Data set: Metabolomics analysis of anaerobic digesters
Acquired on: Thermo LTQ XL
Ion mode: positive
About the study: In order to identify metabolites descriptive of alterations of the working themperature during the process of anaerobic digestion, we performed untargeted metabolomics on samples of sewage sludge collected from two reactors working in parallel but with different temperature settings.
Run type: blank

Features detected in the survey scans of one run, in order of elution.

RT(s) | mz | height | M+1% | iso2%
423 | 82.052 | 5.9e3 | - | -
423 | 165.115 | 5.8e3 | - | -
425 | 123.091 | 3.2e5 | - | -
425 | 258.279 | 1.0e4 | - | -
425 | 159.123 | 6.6e3 | - | -
425 | 512.414 | 6.6e3 | - | -
425 | 166.113 | 5.4e3 | - | -
425 | 264.217 | 5.2e3 | - | -
426 | 230.247 | 2.7e4 | - | -
426 | 101.069 | 1.8e4 | - | -
426 | 197.164 | 8.8e3 | - | -
426 | 151.096 | 6.0e3 | - | -
426 | 547.402 | 5.8e3 | - | -
427 | 164.080 | 6.0e3 | - | -
427 | 79.989 | 3.1e5 | - | -
428 | 268.096 | 1.2e4 | - | -
428 | 164.116 | 1.1e4 | - | -
428 | 354.284 | 5.4e3 | - | -
429 | 123.091 | 3.2e5 | - | -
429 | 167.110 | 5.6e3 | - | -
430 | 164.107 | 4.4e4 | - | -
430 | 286.107 | 1.2e4 | - | -
430 | 459.350 | 1.0e4 | - | -
430 | 207.159 | 7.5e3 | - | -
430 | 95.024 | 6.9e3 | - | -
430 | 468.388 | 6.6e3 | - | -
431 | 199.188 | 8.2e3 | - | -
431 | 590.426 | 7.1e3 | - | -
431 | 172.152 | 7.0e3 | - | -
431 | 146.099 | 6.8e3 | - | -
431 | 95.060 | 6.4e3 | - | -
431 | 119.089 | 6.2e3 | - | -
431 | 303.308 | 6.2e3 | - | -
431 | 326.068 | 6.1e3 | - | -
432 | 130.159 | 1.6e5 | - | -
432 | 397.294 | 6.4e3 | - | -
432 | 165.115 | 5.2e3 | - | -
433 | 274.237 | 2.1e4 | - | -
433 | 59.061 | 1.5e4 | - | -
435 | 79.989 | 3.1e5 | - | -
435 | 118.086 | 1.1e5 | - | -
435 | 164.115 | 1.3e4 | - | -
435 | 81.044 | 9.2e3 | - | -
435 | 82.052 | 6.1e3 | - | -
436 | 130.159 | 2.6e5 | 4 | -
436 | 192.141 | 2.8e4 | - | -
436 | 151.096 | 7.8e3 | - | -
436 | 97.076 | 7.2e3 | - | -
437 | 159.123 | 7.9e3 | - | -
437 | 166.113 | 5.7e3 | - | -
438 | 64.015 | 2.0e5 | - | -
438 | 288.253 | 1.5e4 | - | -
438 | 109.076 | 7.1e3 | - | -
438 | 101.100 | 5.7e3 | - | -
438 | 268.097 | 1.4e4 | - | -
438 | 415.324 | 7.0e3 | - | -
439 | 96.921 | 1.4e4 | - | -
439 | 281.189 | 5.7e3 | - | -
439 | 286.237 | 5.3e3 | - | -
440 | 114.091 | 1.5e4 | - | -
440 | 59.073 | 6.0e3 | - | -
441 | 611.354 | 6.3e3 | - | -
441 | 102.068 | 6.2e3 | - | -
441 | 67.029 | 5.5e3 | - | -
442 | 232.190 | 1.1e4 | - | -
442 | 146.093 | 1.0e4 | - | -
442 | 104.107 | 6.8e3 | - | -
443 | 204.141 | 8.2e3 | - | -
444 | 260.221 | 1.2e4 | - | -
444 | 399.999 | 7.3e3 | - | -
444 | 217.104 | 7.1e3 | - | -
444 | 50.703 | 5.3e3 | - | -
445 | 399.357 | 2.7e4 | - | -
445 | 164.117 | 1.6e4 | - | -
445 | 457.410 | 1.1e4 | - | -
445 | 164.095 | 5.8e3 | - | -
446 | 507.327 | 9.8e3 | - | -
446 | 61.047 | 6.6e3 | - | -
448 | 197.164 | 9.0e3 | - | -
448 | 496.419 | 6.1e3 | - | -
448 | 286.119 | 2.5e4 | - | -
448 | 457.411 | 1.0e4 | - | -
448 | 105.042 | 9.0e3 | - | -
448 | 82.970 | 6.1e3 | - | -
449 | 165.109 | 1.3e5 | - | -
449 | 59.059 | 2.2e4 | - | -
450 | 286.107 | 1.2e4 | - | -
450 | 289.112 | 6.5e3 | - | -
450 | 370.331 | 5.1e3 | - | -
451 | 524.305 | 6.0e3 | - | -
452 | 104.992 | 9.6e3 | - | -
452 | 151.096 | 6.3e3 | - | -
453 | 82.970 | 7.8e3 | - | -
453 | 201.026 | 7.1e3 | - | -
454 | 262.201 | 1.9e4 | - | -
454 | 326.067 | 9.7e3 | - | -
454 | 89.079 | 5.6e3 | - | -
454 | 309.099 | 5.0e3 | - | -
455 | 130.158 | 7.4e4 | - | -
455 | 411.321 | 1.2e4 | - | -
455 | 98.919 | 5.1e3 | - | -
456 | 155.154 | 2.6e4 | - | -
456 | 98.975 | 5.5e3 | - | -
457 | 246.206 | 2.6e5 | - | -
457 | 176.139 | 6.0e4 | - | -
457 | 111.091 | 6.6e3 | - | -
458 | 60.044 | 3.7e5 | - | -
458 | 547.401 | 6.2e3 | - | -
458 | 164.096 | 5.8e3 | - | -
458 | 59.053 | 5.1e3 | - | -
459 | 164.079 | 8.9e3 | - | -
459 | 79.029 | 7.0e3 | - | -
459 | 354.284 | 5.5e3 | - | -
460 | 64.015 | 2.2e5 | - | -
460 | 164.106 | 3.1e4 | - | -
460 | 164.103 | 1.5e4 | - | -
460 | 526.430 | 6.4e3 | - | -
460 | 56.049 | 5.9e3 | - | -
461 | 192.141 | 2.7e4 | 17 | -
461 | 288.117 | 8.9e3 | - | -
463 | 111.091 | 1.4e4 | - | -
463 | 119.089 | 5.5e3 | - | -
463 | 195.122 | 5.5e3 | - | -
464 | 165.109 | 1.4e5 | - | -
464 | 202.180 | 1.3e4 | - | -
464 | 225.134 | 7.4e3 | - | -
464 | 264.216 | 7.2e3 | - | -
464 | 150.094 | 6.3e3 | - | -
465 | 79.989 | 3.6e5 | - | -
465 | 207.159 | 9.2e3 | - | -
465 | 609.175 | 6.2e3 | - | -
467 | 104.107 | 8.8e3 | - | -
467 | 171.068 | 6.3e3 | - | -
469 | 101.069 | 2.2e4 | - | -
469 | 286.108 | 1.6e4 | - | -
469 | 111.092 | 9.7e3 | - | -
469 | 83.060 | 8.6e3 | - | -
469 | 80.993 | 5.3e3 | - | -
469 | 170.128 | 1.7e4 | - | -
469 | 131.162 | 5.3e3 | - | -
470 | 146.099 | 1.0e4 | - | -
470 | 166.113 | 1.0e4 | - | -
470 | 326.066 | 8.9e3 | - | -
470 | 480.280 | 7.0e3 | - | -
470 | 158.153 | 6.2e3 | - | -
470 | 424.363 | 5.9e3 | - | -
470 | 141.005 | 5.9e3 | - | -
471 | 268.103 | 1.1e4 | - | -
471 | 166.114 | 8.0e3 | - | -
472 | 146.094 | 1.4e4 | - | -
472 | 212.086 | 1.0e4 | - | -
472 | 263.178 | 9.6e3 | - | -
472 | 275.277 | 6.6e3 | - | -
472 | 98.975 | 6.0e3 | - | -
473 | 140.001 | 9.0e4 | - | -
473 | 117.113 | 5.6e4 | - | -
473 | 155.087 | 1.6e4 | - | -
474 | 79.029 | 7.4e3 | - | -
475 | 166.106 | 9.1e4 | - | -
475 | 364.091 | 8.5e3 | - | -
476 | 164.118 | 1.3e4 | - | -
476 | 286.120 | 1.0e4 | - | -
477 | 60.044 | 3.6e5 | - | -
477 | 165.109 | 1.5e5 | - | -
477 | 178.122 | 2.1e4 | - | -
477 | 95.060 | 1.2e4 | - | -
477 | 267.172 | 7.2e3 | - | -
477 | 289.113 | 6.4e3 | - | -
477 | 177.142 | 5.7e3 | - | -
478 | 112.895 | 2.2e4 | - | -
478 | 102.068 | 7.6e3 | - | -
478 | 164.106 | 4.8e4 | - | -
478 | 419.276 | 1.5e4 | - | -
478 | 192.138 | 6.1e3 | - | -
479 | 502.372 | 5.3e4 | 31 | -
479 | 546.399 | 3.0e4 | - | -
479 | 370.295 | 2.2e4 | - | -
479 | 526.430 | 1.3e4 | - | -
479 | 438.379 | 1.2e4 | - | -
480 | 164.106 | 2.5e4 | - | -
480 | 326.067 | 9.6e3 | - | -
480 | 378.321 | 8.1e3 | - | -
481 | 105.042 | 1.1e4 | - | -
481 | 384.082 | 7.4e3 | - | -
481 | 95.024 | 7.1e3 | - | -
481 | 107.055 | 6.4e3 | - | -
481 | 182.031 | 5.9e3 | - | -
481 | 309.098 | 4.9e3 | - | -
482 | 123.094 | 1.7e4 | - | -
482 | 171.068 | 7.5e3 | - | -
482 | 124.088 | 7.3e3 | - | -
483 | 356.352 | 4.9e3 | - | -
485 | 64.015 | 2.5e5 | - | -
485 | 109.076 | 2.6e4 | - | -
485 | 164.171 | 9.7e3 | - | -
486 | 192.141 | 3.1e4 | - | -
486 | 204.141 | 9.7e3 | - | -
486 | 104.107 | 7.4e3 | - | -
486 | 61.047 | 6.7e3 | - | -
486 | 111.066 | 5.5e3 | - | -
